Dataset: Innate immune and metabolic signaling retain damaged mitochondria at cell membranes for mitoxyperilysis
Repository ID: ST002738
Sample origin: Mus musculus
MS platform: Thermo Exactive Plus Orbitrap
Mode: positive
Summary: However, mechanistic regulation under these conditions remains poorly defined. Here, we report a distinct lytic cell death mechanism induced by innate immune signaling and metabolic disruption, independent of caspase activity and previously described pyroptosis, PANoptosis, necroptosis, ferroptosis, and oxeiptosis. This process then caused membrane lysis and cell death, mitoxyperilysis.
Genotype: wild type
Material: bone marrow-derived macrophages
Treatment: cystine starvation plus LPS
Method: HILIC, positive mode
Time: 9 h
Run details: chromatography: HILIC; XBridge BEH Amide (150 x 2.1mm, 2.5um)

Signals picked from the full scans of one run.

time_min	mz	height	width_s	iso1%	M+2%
3.65	232.1187	3.9e5	18	-	-
3.65	232.1301	3.9e5	23	-	-
3.65	138.0854	3.9e5	41	-	-
3.65	221.1140	3.9e5	36	-	-
3.65	218.1031	3.9e5	25	-	-
3.65	162.0772	3.8e5	11	-	-
3.65	210.1345	3.8e5	45	-	-
3.65	138.0773	3.8e5	20	-	-
3.65	260.1247	3.6e5	9	-	-
3.65	255.1344	3.6e5	20	-	-
3.65	238.1292	3.6e5	14	-	-
3.65	171.0873	3.5e5	18	-	-
3.65	199.1186	3.5e5	25	-	-
3.65	285.1561	3.5e5	20	-	-
3.65	244.1544	3.4e5	23	-	-
3.65	140.0929	3.3e5	25	-	-
3.65	274.1765	3.3e5	23	-	-
3.65	299.1717	3.3e5	20	-	-
3.65	129.1020	3.3e5	18	-	-
3.65	274.1401	3.2e5	25	-	-
3.65	311.1716	3.1e5	16	-	-
3.65	236.1134	3.0e5	32	-	-
3.65	242.1141	2.9e5	14	-	-
3.65	223.1184	2.9e5	116	-	-
3.65	168.0764	2.9e5	122	-	-
3.65	259.1293	2.8e5	25	-	-
3.65	173.0819	2.7e5	59	-	-
3.65	211.1185	2.7e5	38	-	-
3.65	154.0608	2.7e5	214	-	-
3.65	60.0558	2.6e5	54	-	-
3.65	298.1764	2.6e5	14	-	-
3.65	171.1237	2.5e5	18	-	-
3.65	143.0926	2.3e5	23	-	-
3.65	141.1020	2.3e5	68	-	-
3.65	212.1138	2.2e5	25	-	-
3.69	371.0998	6.4e5	14	-	-
3.77	149.0231	1.1e6	14	-	-
3.77	125.1070	6.9e5	25	-	-
3.77	227.1999	4.5e5	9	-	-
3.77	247.1657	3.9e5	36	-	-
3.77	166.1336	3.4e5	18	-	-
3.77	498.8025	3.4e5	9	-	-
3.77	223.0630	3.3e5	16	-	-
3.77	232.1550	3.3e5	20	-	-
3.77	282.1452	3.1e5	14	-	-
3.80	324.2004	2.8e6	7	-	-
3.80	357.2132	2.6e6	11	31	-
3.80	73.0759	2.3e6	9	-	-
3.80	368.3872	1.4e6	16	-	-
3.80	127.0976	1.2e6	11	-	-
3.80	713.4186	1.2e6	11	-	-
3.80	255.1947	7.3e5	7	-	-
3.80	195.1013	6.2e5	9	-	-
3.80	340.3560	5.9e5	14	-	-
3.80	237.1842	5.3e5	50	-	-
3.80	123.0913	4.5e5	25	-	-
3.80	141.1132	4.5e5	16	-	-
3.80	155.1288	4.4e5	11	-	-
3.80	263.1262	4.2e5	16	-	-
3.80	207.1348	3.9e5	18	-	-
3.80	143.1177	2.3e5	16	-	-
3.84	201.1230	2.9e6	7	-	-
3.84	574.2840	1.9e6	9	-	-
3.84	284.1846	1.5e6	9	-	-
3.84	358.2211	1.4e6	9	-	-
3.84	414.2109	8.8e5	9	-	-
3.84	235.1322	7.1e5	7	-	-
3.84	205.1434	6.0e5	18	-	-
3.84	241.1791	2.7e5	14	-	-
3.88	354.3716	2.5e6	7	-	-
3.88	195.1376	1.1e6	9	-	-
3.88	163.1115	9.5e5	25	-	-
3.88	284.2938	8.5e5	14	-	-
3.88	277.1636	7.4e5	9	-	-
3.88	179.1061	7.3e5	9	-	-
3.88	271.1647	5.9e5	21	-	-
3.88	207.1372	4.8e5	14	-	-
3.88	191.1426	3.4e5	9	-	-
3.88	199.1689	2.9e5	21	-	-
3.92	250.1640	2.5e6	14	-	-
3.92	236.1485	1.0e6	16	-	-
3.92	219.1222	5.7e5	14	-	-
3.92	221.1166	5.5e5	14	-	-
3.92	267.2310	4.0e5	23	-	-
3.92	281.2465	3.1e5	14	-	-
3.96	280.1744	1.0e6	16	-	-
3.96	279.1218	4.7e5	9	-	-
3.96	216.1239	4.5e5	25	-	-
3.96	281.2101	3.6e5	23	-	-
3.96	295.2257	2.5e5	18	-	-
3.96	207.1738	2.3e5	9	-	-
3.99	270.2782	1.4e6	9	-	-
3.99	264.1796	7.5e5	11	-	-
3.99	427.2458	7.5e5	14	-	-
3.99	217.1218	7.5e5	11	-	-
3.99	156.1380	5.4e5	7	-	-
3.99	338.2524	5.2e5	16	-	-
3.99	167.1427	4.8e5	48	-	-
3.99	86.0599	4.5e5	11	-	-
3.99	154.1224	2.8e5	14	-	-
